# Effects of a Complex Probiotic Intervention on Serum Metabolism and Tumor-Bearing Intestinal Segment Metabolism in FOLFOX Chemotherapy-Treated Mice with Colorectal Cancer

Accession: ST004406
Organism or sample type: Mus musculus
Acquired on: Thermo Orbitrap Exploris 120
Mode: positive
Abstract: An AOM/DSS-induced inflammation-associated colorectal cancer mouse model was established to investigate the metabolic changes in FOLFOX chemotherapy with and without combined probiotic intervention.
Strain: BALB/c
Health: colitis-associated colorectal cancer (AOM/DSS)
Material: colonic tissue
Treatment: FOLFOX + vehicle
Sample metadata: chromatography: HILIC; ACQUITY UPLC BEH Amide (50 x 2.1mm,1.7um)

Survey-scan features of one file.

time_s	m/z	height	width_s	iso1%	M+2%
279	414.885	1.9e5	13	-	-
279	337.143	1.7e5	69	-	-
279	204.147	1.5e5	20	-	-
279	177.957	1.4e5	44	-	-
279	366.053	1.4e5	6	-	-
279	499.974	1.3e5	6	-	-
279	300.984	1.3e5	26	-	-
279	440.243	1.2e5	3	-	-
279	373.912	9.7e4	12	-	-
279	895.601	8.2e4	6	-	-
280	184.093	2.8e5	4	-	-
280	363.999	2.6e5	9	-	-
280	357.934	2.4e5	16	-	-
280	184.101	1.8e5	5	-	-
280	443.965	1.5e5	8	-	-
280	430.862	1.2e5	8	-	-
280	521.968	1.2e5	6	-	-
280	158.012	9.0e4	70	-	-
281	275.934	2.5e5	31	-	-
281	345.077	1.7e5	6	-	-
281	456.260	1.2e5	36	-	-
281	224.128	1.0e5	91	-	-
281	452.844	9.6e4	12	-	-
281	500.818	8.1e4	16	-	-
281	393.235	8.1e4	3	-	-
281	332.885	1.3e5	19	-	-
281	158.128	8.2e4	21	-	-
282	375.224	2.1e5	3	-	-
282	210.133	1.5e5	69	-	-
283	380.858	2.7e5	32	-	-
283	396.832	1.6e5	35	-	-
283	437.261	1.6e5	3	-	-
283	354.867	1.2e5	36	-	-
283	281.939	9.5e4	45	-	-
283	316.908	9.3e4	16	-	-
283	382.866	7.8e4	38	-	-
284	323.698	6.0e5	3	33	-
284	478.769	3.0e5	5	51	-
284	259.957	2.1e5	38	-	-
284	451.240	1.0e5	10	-	-
